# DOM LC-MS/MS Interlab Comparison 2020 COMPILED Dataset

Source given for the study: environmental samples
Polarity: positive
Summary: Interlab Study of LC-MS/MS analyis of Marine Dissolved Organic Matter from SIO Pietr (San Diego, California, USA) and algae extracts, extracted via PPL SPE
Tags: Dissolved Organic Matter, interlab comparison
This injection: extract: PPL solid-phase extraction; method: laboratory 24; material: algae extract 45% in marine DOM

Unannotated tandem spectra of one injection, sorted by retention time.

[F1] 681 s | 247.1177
85.029, 49
99.044, 52
109.065, 20
115.039, 93
117.055, 27
137.060, 100
151.075, 19
155.070, 22
159.081, 19
165.055, 55
169.086, 66
173.096, 22
183.065, 22
187.076, 25
197.081, 72
201.091, 26
219.102, 19
230.045, 43

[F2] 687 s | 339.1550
187.076, 17
189.091, 17
201.091, 18
205.086, 17
215.107, 19
219.102, 21
233.081, 18
233.118, 17
247.096, 20
261.111, 19
275.091, 18
275.128, 31
293.102, 27
303.122, 22
307.131, 35
321.096, 26
321.134, 34
339.158, 100

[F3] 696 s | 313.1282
175.075, 64
189.091, 82
193.086, 51
203.070, 46
203.107, 56
207.102, 50
217.086, 98
221.082, 58
231.101, 45
235.097, 100
249.088, 56
249.112, 89
253.107, 46
263.092, 73
267.123, 60
277.107, 72
295.117, 96
313.125, 70

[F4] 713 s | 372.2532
91.057, 13
92.057, 2
203.107, 2
285.010, 5
286.010, 9
294.096, 2
309.133, 2
319.118, 2
322.092, 2
322.128, 3
337.128, 5
340.101, 2
354.153, 2
354.191, 3
354.228, 2
355.140, 3
356.071, 12
372.253, 100

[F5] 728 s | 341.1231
189.091, 58
203.071, 47
203.107, 49
217.086, 78
217.122, 46
231.102, 51
235.097, 65
245.081, 60
245.118, 46
249.112, 49
263.091, 99
277.107, 87
291.086, 58
295.118, 76
305.102, 64
305.138, 49
323.111, 100
341.119, 61

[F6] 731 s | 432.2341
84.045, 25
86.096, 15
98.060, 17
116.071, 38
146.118, 37
167.082, 15
182.081, 10
195.076, 33
214.108, 9
227.103, 18
241.118, 90
259.129, 67
269.113, 68
271.165, 19
287.124, 35
397.149, 10
414.224, 36
432.238, 100

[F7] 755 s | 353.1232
201.091, 55
215.107, 53
229.086, 63
229.122, 53
247.096, 71
261.111, 62
275.091, 75
275.127, 65
289.106, 80
289.144, 56
293.101, 64
307.117, 86
317.138, 64
321.094, 56
321.148, 62
335.112, 100
335.147, 100
353.119, 91

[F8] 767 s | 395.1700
243.102, 66
257.117, 63
271.096, 70
271.132, 64
285.111, 58
299.090, 54
299.128, 64
303.123, 72
317.100, 90
317.136, 70
331.115, 72
331.153, 57
349.127, 59
359.149, 65
363.154, 57
377.124, 100
377.161, 74
395.176, 79

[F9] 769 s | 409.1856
229.086, 44
229.123, 44
243.102, 51
271.097, 42
285.113, 69
299.128, 49
303.122, 71
313.107, 52
313.143, 44
317.137, 57
331.116, 87
345.134, 83
349.130, 49
359.111, 70
363.143, 63
373.128, 75
377.132, 71
391.140, 100

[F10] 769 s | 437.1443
239.107, 42
241.123, 41
269.118, 45
285.112, 49
299.091, 49
299.127, 40
313.106, 59
341.138, 44
359.110, 66
373.127, 52
373.163, 42
387.106, 40
391.139, 60
405.126, 55
405.158, 54
419.138, 81
419.174, 46
437.148, 100

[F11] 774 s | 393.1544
227.107, 36
255.102, 38
257.059, 50
269.118, 44
273.112, 33
287.128, 50
297.112, 40
301.143, 38
315.121, 62
329.138, 64
333.134, 42
347.147, 47
357.108, 36
357.134, 33
361.139, 45
375.117, 60
375.146, 72
393.160, 100

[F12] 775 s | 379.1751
213.091, 40
215.107, 43
227.107, 56
241.122, 46
255.102, 43
259.096, 39
269.117, 39
273.112, 59
287.128, 55
301.106, 77
315.123, 68
315.158, 43
319.118, 46
333.132, 66
343.153, 42
347.124, 60
361.126, 100
361.162, 47

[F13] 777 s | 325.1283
159.081, 43
173.096, 35
191.107, 43
201.091, 47
205.086, 54
219.102, 63
229.086, 49
233.081, 45
233.117, 41
247.097, 85
261.112, 58
265.107, 54
275.091, 46
279.123, 78
293.102, 42
307.117, 100
307.153, 43
325.125, 89

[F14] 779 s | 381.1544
105.070, 61
215.107, 57
229.086, 52
243.102, 67
257.117, 70
275.091, 46
275.127, 47
285.112, 65
289.144, 50
303.122, 100
317.138, 74
331.115, 47
335.112, 45
335.148, 59
345.133, 65
349.140, 45
363.141, 88
381.159, 83

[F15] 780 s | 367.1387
201.091, 54
215.107, 53
229.086, 58
229.122, 44
243.102, 66
247.097, 45
261.112, 56
271.097, 45
275.128, 45
289.107, 80
303.122, 73
303.159, 45
307.115, 42
317.101, 44
321.133, 65
349.127, 91
349.163, 55
367.136, 100

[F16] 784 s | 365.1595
213.091, 48
227.107, 54
241.122, 48
245.117, 44
259.096, 53
259.133, 49
273.111, 58
287.090, 50
287.127, 69
301.144, 84
305.100, 50
315.121, 41
319.118, 62
319.153, 67
329.138, 54
347.111, 65
347.147, 100
365.163, 69

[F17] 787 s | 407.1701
241.123, 57
269.117, 68
283.133, 69
297.112, 66
301.107, 67
311.127, 76
315.121, 65
329.102, 82
329.138, 88
343.116, 59
343.153, 83
347.111, 57
357.130, 64
361.127, 78
371.148, 75
375.153, 73
389.124, 82
389.161, 100

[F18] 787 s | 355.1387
91.057, 51
189.091, 63
203.107, 58
207.102, 53
217.086, 61
231.102, 84
245.081, 54
249.112, 66
259.097, 82
277.107, 98
291.123, 68
295.117, 63
305.102, 74
309.133, 82
319.117, 64
323.110, 59
337.128, 100
355.136, 80

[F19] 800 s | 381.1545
201.091, 48
215.107, 51
229.123, 49
243.102, 58
257.118, 63
261.113, 42
271.096, 41
275.128, 58
285.112, 60
289.106, 48
303.122, 79
317.138, 78
321.131, 43
331.116, 53
335.148, 54
345.134, 49
363.143, 100
381.150, 77

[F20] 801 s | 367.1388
201.091, 49
215.107, 56
229.086, 48
229.123, 41
243.102, 53
261.112, 63
271.097, 47
275.091, 45
289.107, 93
303.122, 62
303.159, 39
307.117, 48
317.102, 48
321.133, 66
335.113, 52
349.128, 100
349.164, 57
367.136, 84

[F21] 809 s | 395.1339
229.123, 48
257.117, 64
271.096, 51
271.133, 56
289.107, 50
299.128, 79
303.121, 45
317.102, 77
317.138, 71
331.116, 51
331.152, 60
345.132, 62
349.128, 56
349.164, 49
359.149, 60
377.123, 66
377.160, 100
395.130, 73

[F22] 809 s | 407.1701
255.102, 35
269.117, 36
283.096, 35
283.133, 50
301.143, 41
311.128, 45
315.122, 47
329.102, 45
329.138, 58
343.154, 51
357.132, 41
361.128, 41
361.164, 38
371.149, 38
375.148, 44
389.124, 49
389.161, 73
407.174, 100

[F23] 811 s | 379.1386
213.091, 44
227.107, 44
241.086, 41
241.123, 39
245.118, 47
259.096, 40
273.112, 56
287.127, 45
301.106, 69
301.143, 45
315.122, 48
315.159, 42
319.115, 51
333.133, 69
343.154, 45
361.127, 89
361.164, 57
379.142, 100

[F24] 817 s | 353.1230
201.091, 50
215.107, 54
219.102, 46
229.123, 58
233.118, 54
247.097, 67
257.118, 56
261.112, 61
275.092, 60
275.128, 84
289.144, 70
293.101, 56
303.122, 62
307.118, 47
317.139, 62
335.112, 59
335.148, 100
353.120, 60

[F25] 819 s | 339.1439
173.096, 50
177.091, 43
201.091, 64
215.107, 63
219.102, 63
233.117, 66
243.102, 52
247.097, 59
261.112, 100
275.128, 55
279.087, 38
279.122, 60
289.107, 72
293.138, 64
303.123, 44
307.116, 59
321.133, 87
339.141, 93

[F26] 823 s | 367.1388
201.091, 47
215.107, 57
229.086, 50
243.102, 65
247.097, 55
261.112, 72
275.091, 47
275.128, 60
289.107, 92
289.143, 60
303.123, 60
307.116, 57
317.102, 52
321.133, 74
335.111, 74
349.128, 100
349.164, 64
367.136, 75

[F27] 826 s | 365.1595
227.107, 48
241.123, 51
245.117, 39
259.096, 42
259.133, 53
269.118, 45
273.112, 48
287.091, 39
287.127, 68
301.144, 60
305.137, 55
315.120, 38
319.118, 42
319.154, 59
329.138, 45
333.134, 39
347.148, 84
365.157, 100

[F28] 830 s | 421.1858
227.106, 41
283.096, 45
283.133, 41
297.112, 51
301.107, 49
315.122, 60
325.118, 86
329.137, 41
343.128, 98
357.132, 49
361.126, 45
371.112, 41
375.144, 51
385.137, 58
389.122, 45
403.145, 90
403.177, 64
421.189, 100

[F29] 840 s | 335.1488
187.112, 28
201.091, 25
215.071, 28
215.107, 39
229.086, 34
229.123, 49
243.102, 30
243.138, 26
245.154, 24
257.117, 47
261.112, 29
271.133, 36
275.091, 31
275.127, 43
289.144, 62
299.128, 32
317.138, 74
335.147, 100

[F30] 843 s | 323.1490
189.091, 34
203.070, 33
203.107, 41
217.086, 41
217.122, 47
231.102, 42
231.138, 28
245.081, 28
245.117, 62
259.134, 40
263.092, 37
263.128, 47
273.112, 30
277.107, 30
277.144, 47
291.120, 39
305.138, 70
323.146, 100

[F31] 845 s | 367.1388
201.091, 54
215.107, 63
229.086, 60
229.123, 57
243.102, 67
247.097, 60
261.113, 78
271.133, 57
275.091, 57
275.128, 59
289.107, 100
289.144, 77
307.117, 69
321.133, 76
335.111, 71
349.128, 79
349.164, 71
367.136, 87

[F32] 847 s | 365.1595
213.091, 40
227.107, 43
231.102, 44
241.122, 53
245.118, 44
259.096, 39
259.134, 51
269.117, 50
273.112, 43
287.091, 40
287.127, 73
301.144, 56
305.137, 50
315.122, 47
319.154, 56
333.134, 45
347.148, 86
365.157, 100

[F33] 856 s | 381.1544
215.107, 66
229.123, 47
243.102, 70
257.117, 81
261.112, 47
271.096, 45
275.128, 77
285.113, 66
289.107, 66
303.123, 96
317.138, 64
321.133, 58
331.118, 77
335.148, 64
349.126, 80
363.144, 100
363.180, 46
381.152, 92

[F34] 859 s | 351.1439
189.091, 37
213.091, 43
217.086, 37
217.122, 44
227.107, 46
231.102, 66
245.117, 74
259.096, 49
259.133, 41
273.112, 77
287.128, 43
291.121, 65
301.107, 41
305.138, 56
319.118, 41
333.133, 72
333.169, 55
351.141, 100

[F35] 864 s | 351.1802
185.096, 60
203.107, 65
213.091, 59
217.086, 58
227.107, 65
231.102, 77
245.117, 83
259.096, 57
259.133, 64
273.112, 98
273.149, 57
287.128, 60
291.122, 100
305.138, 91
319.116, 85
333.133, 93
333.169, 97
351.176, 95

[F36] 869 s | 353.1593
187.112, 48
215.107, 64
229.123, 59
233.081, 47
233.117, 48
243.102, 49
247.097, 51
247.133, 48
257.117, 51
261.112, 56
275.091, 47
275.128, 100
289.143, 59
293.138, 65
303.123, 60
321.132, 73
335.149, 78
353.157, 67

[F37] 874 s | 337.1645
189.091, 45
203.107, 53
217.086, 70
231.077, 46
231.102, 71
245.117, 62
259.097, 63
259.133, 73
273.148, 46
277.107, 79
277.143, 55
287.128, 48
291.123, 53
291.159, 59
305.136, 51
319.118, 49
319.154, 100
337.162, 100

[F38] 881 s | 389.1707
153.128, 36
241.122, 44
255.114, 70
255.137, 38
265.122, 36
269.117, 50
283.110, 48
283.133, 56
287.141, 100
297.111, 40
311.129, 73
325.144, 40
329.139, 47
343.154, 64
357.135, 38
361.175, 39
371.148, 81
371.186, 52

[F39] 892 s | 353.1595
187.112, 51
201.091, 56
215.107, 68
219.102, 51
229.123, 58
233.118, 59
247.097, 53
247.133, 59
257.117, 65
261.112, 85
275.128, 97
289.144, 52
293.138, 80
303.123, 76
307.154, 62
321.133, 80
335.149, 100
353.157, 84

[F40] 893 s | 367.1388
201.091, 60
215.107, 62
229.086, 63
229.122, 83
243.102, 62
247.097, 60
261.112, 82
271.133, 75
275.128, 72
289.107, 100
289.144, 98
303.123, 62
307.118, 74
317.139, 83
335.112, 91
335.148, 83
349.164, 91
367.136, 83

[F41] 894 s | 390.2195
144.044, 3
217.063, 5
218.066, 5
295.118, 3
309.097, 3
313.128, 3
323.112, 5
327.143, 3
330.137, 3
341.123, 6
344.155, 3
354.242, 3
355.138, 5
358.128, 5
358.166, 4
372.149, 4
372.183, 4
390.220, 100

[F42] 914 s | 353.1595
173.096, 43
187.112, 49
201.091, 44
215.107, 75
219.102, 44
229.123, 56
233.118, 56
243.102, 56
247.133, 60
257.117, 44
261.113, 60
275.128, 100
293.138, 73
303.123, 64
307.154, 57
321.133, 77
335.149, 68
353.157, 74

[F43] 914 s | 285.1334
119.086, 50
147.081, 58
165.091, 60
175.076, 64
175.112, 63
179.107, 72
193.086, 91
193.122, 68
203.107, 81
207.102, 100
221.117, 76
225.112, 77
235.097, 73
235.133, 51
240.232, 73
243.113, 71
253.108, 100
257.129, 75

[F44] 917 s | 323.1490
81.070, 75
109.065, 82
145.101, 37
157.101, 37
189.091, 37
203.107, 61
217.123, 71
231.102, 61
245.118, 78
263.092, 48
263.128, 72
273.112, 46
277.144, 53
291.122, 66
291.196, 52
305.138, 60
305.211, 39
323.147, 100

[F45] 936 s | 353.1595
173.096, 52
201.091, 63
215.107, 76
219.102, 54
229.123, 64
233.118, 62
243.102, 67
247.133, 53
261.113, 77
275.128, 100
279.123, 56
293.137, 83
303.124, 68
303.159, 50
307.154, 51
321.133, 99
335.149, 60
353.156, 78

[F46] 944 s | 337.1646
199.112, 33
203.107, 41
213.128, 32
217.086, 45
217.122, 45
231.102, 43
231.138, 39
245.117, 45
259.133, 61
273.149, 36
277.106, 34
277.144, 40
287.128, 33
291.160, 32
305.138, 47
319.154, 63
319.190, 30
337.163, 100

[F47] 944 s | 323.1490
157.101, 26
185.097, 26
189.091, 34
203.070, 26
203.107, 49
217.086, 28
217.123, 45
231.102, 50
245.118, 67
259.133, 28
263.128, 60
273.112, 34
277.144, 31
291.123, 61
291.196, 26
305.138, 42
305.174, 36
323.147, 100

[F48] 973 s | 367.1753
215.107, 67
229.123, 74
243.139, 47
247.133, 53
257.118, 57
261.113, 47
271.133, 59
275.092, 45
275.128, 62
289.144, 100
303.123, 49
307.117, 48
307.154, 70
317.139, 74
321.169, 50
335.149, 85
349.165, 61
367.173, 61

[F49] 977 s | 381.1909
201.091, 53
215.107, 68
229.122, 69
243.102, 64
243.138, 65
261.113, 67
271.133, 76
275.128, 69
285.149, 63
289.108, 75
289.144, 71
303.122, 79
303.159, 100
321.133, 68
331.154, 88
349.128, 88
349.165, 83
363.180, 64

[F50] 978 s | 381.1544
229.122, 60
243.138, 60
257.154, 56
271.133, 58
275.128, 63
285.149, 63
289.107, 69
289.144, 67
303.123, 72
303.159, 100
307.154, 86
317.138, 56
321.133, 67
331.154, 68
349.128, 68
349.164, 78
363.180, 62
381.150, 75

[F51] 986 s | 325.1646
187.112, 42
191.107, 41
205.086, 46
205.122, 59
215.107, 61
219.102, 38
219.138, 58
229.123, 42
233.082, 37
233.118, 92
247.133, 93
261.112, 51
265.109, 46
265.143, 84
275.128, 62
293.138, 100
307.153, 46
325.161, 75

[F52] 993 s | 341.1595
149.096, 49
175.075, 48
189.091, 69
203.107, 81
217.086, 47
217.122, 49
221.118, 75
231.102, 81
235.133, 50
245.117, 45
249.112, 100
263.128, 82
281.138, 94
291.123, 68
291.159, 57
291.196, 53
309.132, 67
341.156, 67

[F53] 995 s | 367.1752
173.096, 43
215.107, 56
229.123, 69
233.118, 49
243.102, 42
243.139, 42
247.133, 63
257.117, 59
271.133, 55
275.128, 76
289.144, 100
293.139, 43
303.123, 44
307.152, 58
317.138, 78
335.149, 91
349.165, 65
367.173, 66

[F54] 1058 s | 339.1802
173.096, 33
201.128, 36
205.122, 31
219.102, 31
219.138, 35
229.123, 50
233.118, 32
233.154, 33
247.133, 40
261.149, 54
271.170, 40
275.128, 32
289.143, 39
289.180, 100
307.155, 55
307.189, 31
321.169, 34
339.177, 74

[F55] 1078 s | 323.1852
81.070, 75
109.065, 84
159.117, 45
203.107, 53
217.123, 63
231.102, 50
231.138, 52
245.154, 66
259.097, 50
259.133, 46
263.128, 57
263.164, 57
273.185, 47
291.123, 52
291.159, 86
305.175, 46
305.211, 48
323.182, 100

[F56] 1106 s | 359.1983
81.070, 74
93.070, 42
95.049, 47
95.086, 44
107.086, 38
109.065, 46
119.086, 42
121.101, 81
123.117, 100
135.117, 50
149.096, 36
163.112, 58
171.117, 36
173.096, 60
215.143, 44
273.185, 49
299.165, 53
327.158, 45

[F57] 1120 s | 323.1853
57.070, 29
119.086, 27
133.101, 27
145.101, 26
147.117, 31
161.096, 34
189.091, 36
207.102, 26
231.138, 39
245.154, 43
263.164, 90
273.149, 27
273.185, 100
277.180, 27
291.159, 67
291.195, 52
305.211, 39
323.183, 64

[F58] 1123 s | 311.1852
95.086, 16
107.085, 17
109.101, 16
119.086, 14
125.096, 12
133.101, 14
149.060, 13
159.117, 15
191.107, 16
201.127, 13
219.138, 24
233.154, 24
247.134, 15
251.164, 18
261.149, 100
279.159, 30
293.175, 18
311.184, 81

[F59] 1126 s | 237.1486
81.070, 7
93.070, 5
95.086, 6
107.086, 5
111.044, 5
121.101, 6
135.117, 7
145.101, 5
149.018, 6
149.133, 6
159.117, 10
161.133, 10
177.091, 5
177.128, 12
205.088, 5
205.123, 11
219.175, 5
237.147, 100

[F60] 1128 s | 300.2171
57.070, 5
58.074, 2
86.097, 2
155.107, 5
165.091, 3
166.095, 5
207.138, 5
208.142, 18
249.149, 7
250.152, 100
282.178, 53

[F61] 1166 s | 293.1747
119.086, 8
121.101, 8
133.101, 6
159.117, 7
173.133, 8
197.133, 7
201.128, 7
215.143, 11
219.138, 7
233.154, 15
243.138, 10
247.169, 6
261.114, 6
261.149, 33
265.180, 6
275.164, 8
275.201, 10
293.173, 100

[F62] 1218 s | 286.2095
95.086, 4
109.101, 4
123.081, 3
133.102, 3
190.167, 11
200.152, 5
208.178, 13
218.162, 8
219.138, 3
235.169, 5
236.173, 100
251.201, 4
254.184, 14
254.212, 5
268.170, 7
268.199, 4
269.175, 4
272.194, 16

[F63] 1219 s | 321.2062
93.070, 5
107.086, 8
113.060, 11
119.086, 6
125.096, 13
135.081, 7
159.081, 15
187.112, 6
191.143, 7
203.127, 7
219.138, 18
233.154, 8
261.149, 6
261.186, 9
271.169, 19
289.180, 64
303.196, 7
321.204, 100

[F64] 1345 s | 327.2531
67.054, 15
81.070, 14
93.070, 16
95.086, 20
98.984, 21
109.101, 19
121.101, 14
125.096, 14
133.101, 14
147.117, 14
161.133, 14
259.206, 16
263.164, 14
277.216, 89
295.192, 14
295.227, 74
309.243, 27
327.251, 100

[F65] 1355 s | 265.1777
81.070, 9
93.070, 5
95.086, 9
109.101, 11
112.949, 4
121.102, 4
123.117, 6
135.080, 4
135.117, 8
149.133, 4
163.148, 5
173.988, 4
177.128, 4
191.179, 5
205.196, 4
233.155, 5
247.243, 5
265.178, 100

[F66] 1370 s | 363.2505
93.995, 4
95.086, 6
97.106, 4
109.101, 6
124.026, 4
140.820, 4
203.128, 5
331.263, 6
339.237, 5
354.690, 5
363.251, 100

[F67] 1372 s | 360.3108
81.070, 3
95.086, 4
109.101, 2
111.044, 7
121.101, 3
123.117, 2
133.101, 2
135.117, 2
205.196, 2
215.180, 3
217.121, 4
223.206, 14
233.191, 3
251.201, 13
261.185, 6
279.196, 32
297.206, 100
311.222, 21

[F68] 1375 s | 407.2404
66.883, 4
101.990, 4
130.857, 3
231.847, 3
235.252, 3
280.962, 3
331.224, 6
332.922, 4
348.731, 4
375.213, 20
407.241, 100

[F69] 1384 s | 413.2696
61.934, 3
79.874, 4
100.063, 3
112.059, 3
118.959, 3
163.001, 4
199.858, 3
319.261, 15
349.271, 53
353.091, 3
413.269, 100

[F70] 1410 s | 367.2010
59.051, 5
68.069, 6
77.897, 5
87.861, 6
150.129, 6
255.719, 6
331.225, 100
367.202, 26

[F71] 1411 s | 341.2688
69.070, 8
81.070, 7
83.086, 9
95.086, 8
97.101, 10
109.101, 11
121.101, 11
133.101, 8
137.096, 9
147.117, 8
175.149, 9
231.212, 11
249.222, 17
277.217, 49
291.232, 9
309.243, 9
327.253, 7
341.267, 100

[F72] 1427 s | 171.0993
55.055, 5
69.070, 9
83.086, 15
89.071, 6
93.070, 6
97.065, 5
98.035, 5
107.086, 7
111.081, 8
125.096, 7
135.117, 10
146.047, 6
153.091, 9
154.086, 6
171.099, 100

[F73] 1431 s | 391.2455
164.108, 4
216.260, 16
391.246, 100

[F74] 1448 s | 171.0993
69.070, 16
83.086, 7
89.071, 8
95.049, 7
97.065, 7
111.080, 6
153.091, 6
154.086, 6
171.099, 100
